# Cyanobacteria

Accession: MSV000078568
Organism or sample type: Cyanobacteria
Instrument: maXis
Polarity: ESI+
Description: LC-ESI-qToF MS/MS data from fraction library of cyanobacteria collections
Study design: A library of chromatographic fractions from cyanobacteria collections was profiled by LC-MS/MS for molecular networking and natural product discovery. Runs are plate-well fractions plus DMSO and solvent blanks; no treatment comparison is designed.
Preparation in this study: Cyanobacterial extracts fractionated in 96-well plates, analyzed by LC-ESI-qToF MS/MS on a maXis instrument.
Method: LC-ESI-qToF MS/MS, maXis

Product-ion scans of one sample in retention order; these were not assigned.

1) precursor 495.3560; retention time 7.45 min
strong (>30%): 495.3540
medium (5-30%): 226.9460 288.9181
weak (<5%): 158.9627 466.2313 442.1844 243.1434 360.3432 484.8001 293.2084 356.9057 406.2127 351.2430 155.0225 189.1638 264.9322 391.2460 416.8517 452.3243 493.5470 422.0572 453.2476 181.1932 243.2796 383.1313 425.8315 428.7980 467.2356 493.2773 380.8362 438.3589 281.9191 374.2771 333.8062 464.4389 492.3185

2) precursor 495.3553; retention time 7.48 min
strong (>30%): 495.3556
weak (<5%): 288.9279 466.2325 262.2179 409.8875 362.9298 226.9502 346.3216 190.1642 439.2720 234.1045 428.2417 478.0878 146.0587 460.3003 109.1008 158.9652 378.2846 175.0730 135.0575 307.1912 465.2370 273.1787 401.1859 421.0723 452.8028 351.1870 419.2364 428.8077 295.1474 400.7635 427.0563 235.1319 242.1021 301.1802 243.0875

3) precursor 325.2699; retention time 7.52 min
strong (>30%): 325.2715
medium (5-30%): 294.2770 310.1394 263.2022 286.0550 147.1168 227.1170 314.1975 298.9246 319.2166 242.8831 322.2050 285.2981 291.0181 95.0879 286.3064 251.2326 250.9393 119.0868 271.9829 176.1071 133.0850 272.1700 307.1707 271.1662 185.1749 252.0029 267.2539 135.0508 155.0698 249.1076 269.1118 265.1756 268.2668 97.0994 300.9105

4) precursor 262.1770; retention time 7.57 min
strong (>30%): 262.1776
medium (5-30%): 223.1600 214.0205 191.9279 241.1647 260.2816 184.0255 193.0932 259.2921 260.1178 196.9177 190.9745 185.0963 221.1131 220.0667 195.9998 227.0240

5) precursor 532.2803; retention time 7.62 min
strong (>30%): 532.2759
medium (5-30%): 472.2510 154.9703 319.0488 472.7885 263.1241 346.1209 399.2544 194.9364 489.8026 264.9255 392.9640 430.9130 520.2427 428.2784 473.2603 237.0738 386.2227 426.2132 233.1031 505.3516 509.3191 318.0897 337.2711 393.3152 446.8546 275.1558 322.8749 478.0482 530.4706 307.2189 530.5302 529.3359

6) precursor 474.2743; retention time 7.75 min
strong (>30%): 474.2749
weak (<5%): 472.4918

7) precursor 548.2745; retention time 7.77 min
strong (>30%): 548.2734
weak (<5%): 546.2557 332.8652 488.2730 546.3661 545.3676 475.1637 289.1365 159.9681 460.2579 514.8010 247.0541 368.8677 158.9627 342.8709 346.8602 164.0702 275.8037 288.1356 511.8158 249.1546 516.2742 530.1413 290.1391 291.1775 439.7980 461.2491 510.8526 288.9170

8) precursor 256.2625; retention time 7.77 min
strong (>30%): 256.2630
medium (5-30%): 119.0823 232.9246 198.1120
weak (<5%): 188.9832 224.1987 252.9483 169.9857 207.1723 146.0997 205.0122 234.9490 165.1575 149.1310 231.0572 198.1848 102.0906

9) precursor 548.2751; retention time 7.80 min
strong (>30%): 548.2754
weak (<5%): 545.3618 289.1797

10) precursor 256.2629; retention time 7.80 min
strong (>30%): 256.2628
medium (5-30%): 116.1121 188.9777 145.0982 232.0566 111.1183 239.2641 133.1009 144.1288 237.0986 234.9398 189.1624 177.9049 207.1694
weak (<5%): 160.0335 254.2478

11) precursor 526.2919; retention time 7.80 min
strong (>30%): 494.2673 496.2654 183.0214 147.0441
medium (5-30%): 495.2637 526.2918 523.6010 182.0375 164.0688 260.0666 200.0525 148.0466 146.0649 184.0362 398.2652 157.0613 262.2116 403.4057 165.0117 191.0436 273.1591 290.2544 206.0836 185.0188 201.0290 408.2291 177.1677 324.8669 136.0754 155.0249 158.0331 306.2432 454.2611 522.6068 137.0798 264.2303

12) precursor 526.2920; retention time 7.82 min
strong (>30%): 494.2668 495.2687 496.2629
medium (5-30%): 164.0700 526.2941 523.5936 260.0663 242.0583 497.2628 398.2624 155.0235 183.0189 452.2464 523.2371 262.0668 261.0786 399.2776 124.0679 127.0372 264.2365
weak (<5%): 450.8023 133.1038 147.1192 151.1540 416.2226 492.2661 523.7772 109.0344 165.0119 207.1381 252.2356 436.2285 233.0432 140.0271 225.1416 252.0756

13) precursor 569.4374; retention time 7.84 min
strong (>30%): 569.4363
medium (5-30%): 226.9501 567.2419 279.1909 566.2496 567.3463 538.2899 567.2783 284.9209 368.8632 362.9256 412.8419 424.8663
weak (<5%): 264.1301 429.8159 499.9919 236.1368 249.1289 367.2327 524.8112 140.1375 380.8317 313.1040 313.2801 263.1304 539.4100 158.9624 235.1286 294.9419 253.1663 421.1942 500.3101 487.8016 492.7904 289.1427 410.2174

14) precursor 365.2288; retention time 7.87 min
strong (>30%): 365.2281
medium (5-30%): 321.2017 279.1930 286.3128 261.1782
weak (<5%): 322.2037 158.9609 316.7346 363.1673 227.9538 309.3571 319.2190 362.2415 362.3589 343.8842 226.9512 235.1253 140.9041 262.1801 282.1524 280.1949 280.0634 363.2916 359.2437 362.2680 363.2586 293.2418

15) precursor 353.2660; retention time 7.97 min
strong (>30%): 353.2649
weak (<5%): 313.2881 101.0574 295.7460 195.0949 303.2340 208.0697 157.1260 337.1307 351.2390 193.9596 219.1048 338.1803 338.2426 249.0157 271.8938 307.8682 331.3090 308.1407 335.2919 338.3353 210.1881 295.2122 314.2852 329.8902 297.1441 314.2076 321.1285 137.0633 313.1007 240.8829 288.9179

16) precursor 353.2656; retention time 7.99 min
strong (>30%): 353.2647
medium (5-30%): 157.0859 220.9321 338.3484 220.8700 288.9194 111.0573 219.1429 313.2872 295.2718 308.8815 331.2993 283.2403 307.0757 283.1331 351.1811 351.2873 292.2715 302.9081

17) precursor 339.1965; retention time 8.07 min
strong (>30%): 339.1958
medium (5-30%): 279.1899
weak (<5%): 142.1713 152.9430 317.9161 279.8044 200.8668 280.1923 316.1371 337.1009 195.1340 308.9555 271.2315 276.9286 292.9359 186.1103 287.1532 245.0684 237.1200 278.9062 291.8945 283.1637 297.1616 251.1598 301.1514

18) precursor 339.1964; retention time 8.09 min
strong (>30%): 339.1955
medium (5-30%): 279.1939
weak (<5%): 280.1961 310.9139 270.9200 272.9288 253.0970 253.1319 195.7684 312.8896 108.8868 337.2346 294.7236 297.1889 302.8635 135.0067 274.9085 324.3217 151.1513 210.9796 225.1025 242.9298 132.0719 161.1003 140.1400 292.9035 173.0956 247.1259 216.7749 238.2031 331.1931 190.8153 204.0102 253.7212 292.8575 337.1711

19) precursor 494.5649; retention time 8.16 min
strong (>30%): 494.5639
medium (5-30%): 288.9191 491.2661 226.9450
weak (<5%): 157.1013 356.9122 314.2117 194.9313 115.0786 312.7950 350.8717 158.9630 220.9386 290.9298 427.1228 463.8864 362.9271 461.7968 221.9338 313.1964 353.8670 358.9659 467.8473 479.7654 140.0648 282.7422 302.2061 424.9052 271.3138 430.7957 491.4275 492.3457 490.2464 492.2617

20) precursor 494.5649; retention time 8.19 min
strong (>30%): 494.5676
medium (5-30%): 288.9202 226.9484 243.2870 307.2411 90.8946
weak (<5%): 211.7529 158.9205 292.9641 158.9607 379.2969 279.1896 301.1834 491.2652 270.3149 421.1880 492.5586 447.8035 492.4040 283.1712 297.2448 388.2452 235.1266 342.0099 384.8447 389.3323 242.2806 356.9060 492.7795 376.8505

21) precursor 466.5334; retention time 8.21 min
strong (>30%): 466.5320
medium (5-30%): 464.2393 237.1293 426.1686 264.9291 379.2882 158.9728 262.9259 240.0376 276.9353 445.2116 258.8929 353.2641 463.2513 342.8672 396.3571 322.2748 347.7233 306.1980 464.4006 167.1793 225.0877 272.2979 289.2076 355.9139 397.2849 437.8968
weak (<5%): 177.1068 330.9000 119.0838

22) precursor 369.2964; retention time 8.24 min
strong (>30%): 369.2985
medium (5-30%): 184.8933 301.2050 363.2171 140.0695 307.2231 197.0546 222.1384 301.1666 268.2604 294.8676 232.9309 219.1347 303.1584 309.1728 149.1346 252.8821 288.7206
weak (<5%): 292.2559 367.2202

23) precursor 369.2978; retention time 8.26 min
strong (>30%): 369.2973
medium (5-30%): 233.1222 234.8973 367.6610 367.1765 367.2409 215.0846 367.3138 367.2108 144.0859 220.9326 319.0744 367.2778 319.1805 301.1686

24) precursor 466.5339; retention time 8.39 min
strong (>30%): 466.5336
medium (5-30%): 265.3084
weak (<5%): 158.9643 464.4437 214.2477 300.9168 450.4769 379.8545 319.1561 404.2619 220.0519 274.1108 298.3020 389.3036 244.9689 442.1347 339.1552 463.4448 397.3089 424.1866 135.0554 431.4279 375.1791 447.2468

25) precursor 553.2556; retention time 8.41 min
strong (>30%): 553.2559
medium (5-30%): 419.1786 99.9881 289.9262 468.2914 212.0860 319.0357 414.8843 509.3523 219.0937 405.1635 181.1187 285.1203 258.9158 420.1770

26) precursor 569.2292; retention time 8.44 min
strong (>30%): 569.2309
medium (5-30%): 430.9178 226.9458 362.9256 567.3703
weak (<5%): 350.8897 263.2026 221.1165 315.1230 133.1036 458.8594 537.4910 436.8113 441.2653 524.0787 549.5460 553.3600 566.6752 228.9598 342.8790 364.3222 389.3086 294.9412 426.8437 435.1798 499.1304

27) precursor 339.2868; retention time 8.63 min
strong (>30%): 339.2865
medium (5-30%): 337.1051 319.9106 242.9204 323.8780 246.9543 269.2426 225.1030 295.1617 263.1862
weak (<5%): 195.1065 273.1463 310.9007 292.9060

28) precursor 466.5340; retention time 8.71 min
strong (>30%): 466.5320
medium (5-30%): 242.2809 323.2260 221.1308 384.8905 398.9012 423.2932
weak (<5%): 185.0285 382.0881 264.9388 442.1386

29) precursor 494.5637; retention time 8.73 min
strong (>30%): 494.5659
medium (5-30%): 288.9212 226.9520
weak (<5%): 429.8047 289.9202 339.7162 304.8935 356.9016 133.0643 242.2816 419.8239 225.1267 246.1228 436.3157 253.8261 486.8977 158.9628 294.9279 430.9112 460.2923 461.8052 451.1361 476.2405 367.1307 475.2160 362.9292

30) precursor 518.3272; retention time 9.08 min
strong (>30%): 516.3537 518.3323 198.9194 226.9486 252.8721 516.3896 515.4283 447.3765 270.3240 382.9168 424.8789 235.1288
